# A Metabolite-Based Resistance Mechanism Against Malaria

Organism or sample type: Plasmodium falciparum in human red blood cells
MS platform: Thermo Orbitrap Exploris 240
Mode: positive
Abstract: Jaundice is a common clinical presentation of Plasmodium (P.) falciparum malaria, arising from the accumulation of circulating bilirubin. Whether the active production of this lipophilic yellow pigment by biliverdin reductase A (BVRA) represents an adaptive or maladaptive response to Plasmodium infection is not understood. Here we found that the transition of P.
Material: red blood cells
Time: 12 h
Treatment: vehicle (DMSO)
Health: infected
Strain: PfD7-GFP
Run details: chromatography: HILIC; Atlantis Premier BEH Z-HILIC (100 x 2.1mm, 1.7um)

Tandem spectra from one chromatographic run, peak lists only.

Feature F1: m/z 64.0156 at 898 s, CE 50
45.1640/100

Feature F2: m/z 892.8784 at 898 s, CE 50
405.3437/74
413.9171/73
427.6179/74
436.2683/66
441.1821/80
442.3668/66
445.5943/70
461.6319/65
487.6113/69
535.1707/80
538.1275/68
595.9252/69
645.5745/64
654.3712/95
656.4976/80
703.0603/72
710.8853/100
767.4439/68
808.6270/71
866.5095/83
889.1514/76

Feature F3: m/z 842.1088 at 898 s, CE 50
577.2943/87
617.3534/69
654.3580/100
810.4042/70

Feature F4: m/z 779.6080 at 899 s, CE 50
406.2448/77
406.4775/94
422.7627/86
431.6751/83
454.8974/76
455.5841/87
488.1315/82
489.2852/79
497.0986/100
497.2234/85
521.0264/92
564.0031/86
647.0526/71
694.2833/91
710.2216/75

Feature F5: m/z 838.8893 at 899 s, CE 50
91.0539/48
110.0714/100
129.1028/85
215.0032/52
257.9131/61
369.2130/50
597.5297/61
606.4913/53

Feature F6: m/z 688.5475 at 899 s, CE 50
84.0808/98
86.0967/56
92.8749/35
110.0713/100
120.0806/62
129.1027/32

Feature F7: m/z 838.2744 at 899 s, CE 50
110.0722/75
273.2346/80
342.9583/77
550.2512/100

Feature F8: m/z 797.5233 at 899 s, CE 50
419.2255/32
441.1966/28
467.1909/46
476.2598/31
553.3120/41
621.3508/29
654.3605/100
655.3500/37
767.4344/49
793.5776/41

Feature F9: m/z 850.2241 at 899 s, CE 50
568.2038/74
618.1708/64
848.0102/100

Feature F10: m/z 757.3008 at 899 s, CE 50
553.3126/85
654.3599/100
693.3860/86

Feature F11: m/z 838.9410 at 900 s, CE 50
88.0397/44
110.0707/100
120.0812/62
129.1023/61
133.0674/34
388.4371/38
389.7191/43

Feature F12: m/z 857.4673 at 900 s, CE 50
485.3577/82
761.4331/100

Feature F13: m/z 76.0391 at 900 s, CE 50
47.7651/42
49.3905/48
76.0394/100

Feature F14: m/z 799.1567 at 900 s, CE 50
654.3532/100

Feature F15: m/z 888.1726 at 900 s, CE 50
110.0714/100
120.0811/41
129.1028/42
305.1248/39
361.0647/43

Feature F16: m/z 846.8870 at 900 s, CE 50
1036.6194/69
2430.9951/100

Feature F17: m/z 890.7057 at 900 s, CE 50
400.1617/28
466.2824/33
467.1893/39
527.8012/27
538.2241/35
546.2689/27
553.3096/70
607.3396/24
611.3140/26
654.3547/99
655.3619/48
656.3636/33
726.3954/27
728.3904/25
749.4396/45
750.4514/25
765.4114/26
767.4395/100
768.4424/47
769.4538/24
772.4268/40
772.9296/30
783.4445/28
795.4090/25
806.4376/27
858.4464/28
866.5118/68
867.4945/29

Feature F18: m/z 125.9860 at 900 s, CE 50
55.4325/52
84.9594/100
86.2114/48
108.0445/76

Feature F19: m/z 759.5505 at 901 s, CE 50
400.7342/84
415.0146/77
445.7684/79
473.9510/71
507.5885/74
521.4880/75
522.1360/84
522.4516/85
522.6109/86
537.3809/75
546.8766/100
557.3951/79
594.6031/89
617.1552/80
638.0810/89
654.3590/98
655.8969/82
717.3671/76

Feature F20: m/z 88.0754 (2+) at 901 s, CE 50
43.0179/26
43.8373/10
45.6823/10
63.1550/8
70.0652/55
88.0755/100
111.4579/10

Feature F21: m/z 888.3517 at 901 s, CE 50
110.0715/100
163.4129/26
172.5703/30
701.5109/29

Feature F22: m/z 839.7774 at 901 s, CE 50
93.4070/33
94.1289/40
110.0714/100
111.5748/29
163.3209/29
174.6311/27

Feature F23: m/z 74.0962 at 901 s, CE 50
46.0651/11
74.0964/100

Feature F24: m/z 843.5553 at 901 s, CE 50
654.3572/100
767.4526/84

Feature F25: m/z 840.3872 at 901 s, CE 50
897.7545/68
1054.6254/100
1122.3658/66
1971.1661/79
2975.8003/83
3830.6226/89

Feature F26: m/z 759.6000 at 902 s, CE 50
458.9209/100

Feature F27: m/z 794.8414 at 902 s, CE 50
99.7523/74
101.0781/86
117.1030/100
120.0809/79
168.7621/98
228.4175/100

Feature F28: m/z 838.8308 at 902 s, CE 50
110.0712/100
120.0808/35
225.8640/38
436.1687/30

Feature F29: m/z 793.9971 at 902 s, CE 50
84.9362/100
146.8495/80
193.8862/79
365.6636/78
414.7207/78
750.4838/80

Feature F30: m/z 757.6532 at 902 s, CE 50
553.3093/55
654.3589/100

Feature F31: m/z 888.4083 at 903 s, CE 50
110.0714/100
119.6102/31
140.7227/27
180.8479/29
211.8463/29
228.4197/33

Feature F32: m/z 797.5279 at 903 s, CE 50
479.2704/39
518.7886/32
552.2140/33
553.2998/41
607.3448/33
654.3624/81
661.3345/33
767.4427/100
768.4397/43
778.4248/35

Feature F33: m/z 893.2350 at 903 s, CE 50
557.5646/43
584.5374/47
654.3574/100
767.4469/65
777.4313/61

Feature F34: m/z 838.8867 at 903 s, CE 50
110.0713/100
120.0806/48
174.0345/41
293.8045/43
353.9120/50
544.4811/40
545.9410/41

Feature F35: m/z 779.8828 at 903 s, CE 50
603.7549/100

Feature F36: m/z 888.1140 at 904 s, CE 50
110.0716/100
112.1083/40
148.9558/40
164.8949/40
285.8719/50
627.9668/43

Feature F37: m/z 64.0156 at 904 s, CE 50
42.3239/98
44.7051/100
51.2187/98

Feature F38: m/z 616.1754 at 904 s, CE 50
411.7556/10
497.1423/52
498.1516/50
557.1623/78
616.1721/100

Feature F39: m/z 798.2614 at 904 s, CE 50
645.0270/100

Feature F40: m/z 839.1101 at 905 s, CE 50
110.0711/100
120.0815/52
212.1185/45

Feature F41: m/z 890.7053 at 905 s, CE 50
445.2097/25
497.2123/20
524.2460/22
538.2228/20
553.3123/41
637.3295/34
654.3539/76
655.3600/40
656.3685/22
708.3902/22
749.4355/22
767.4384/100
768.4427/33
772.4224/28
772.9313/28
792.4145/20
795.4233/21
807.4427/20
813.4155/19
820.4788/21
831.4623/24
842.4722/23
866.5091/33
867.5126/29

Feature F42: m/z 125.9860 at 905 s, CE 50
52.9610/53
57.2171/52
71.1260/54
84.9600/100
108.0445/81
108.6323/54

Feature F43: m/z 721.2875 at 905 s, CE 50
645.2148/64
721.2968/100

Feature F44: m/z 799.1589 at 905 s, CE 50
477.2755/90
654.3533/100

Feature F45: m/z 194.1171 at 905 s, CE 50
58.0651/35
77.0721/12
107.0492/25
135.0439/100
194.1170/64

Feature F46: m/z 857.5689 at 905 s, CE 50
610.3588/100

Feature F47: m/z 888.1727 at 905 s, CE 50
110.0711/100
163.7479/50
216.3084/53
228.4297/82
336.5855/53
619.6058/45

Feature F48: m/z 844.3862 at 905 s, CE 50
844.4524/100
844.6655/92
868.4542/71
2105.1582/81
2994.3069/74
3646.1838/76

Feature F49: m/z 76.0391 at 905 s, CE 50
50.1410/48
50.2463/49
57.2794/64
65.9794/47
72.0385/50
76.0394/100

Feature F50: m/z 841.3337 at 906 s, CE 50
400.1594/22
405.2287/28
417.2216/21
441.1901/24
445.2063/28
467.1894/48
524.2537/26
536.2831/23
538.2271/30
553.3093/37
554.2831/25
607.3550/29
621.3412/23
637.3383/49
654.3606/98
655.3624/42
678.3813/22
683.3730/33
693.8857/23
713.4057/25
742.4181/23
749.4429/38
767.4402/100
768.4431/33
772.4272/34
773.4283/32
786.4486/24
820.4847/55

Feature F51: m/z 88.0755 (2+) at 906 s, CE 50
43.0178/14
43.6243/10
70.0651/66
88.0755/100
161.7047/10
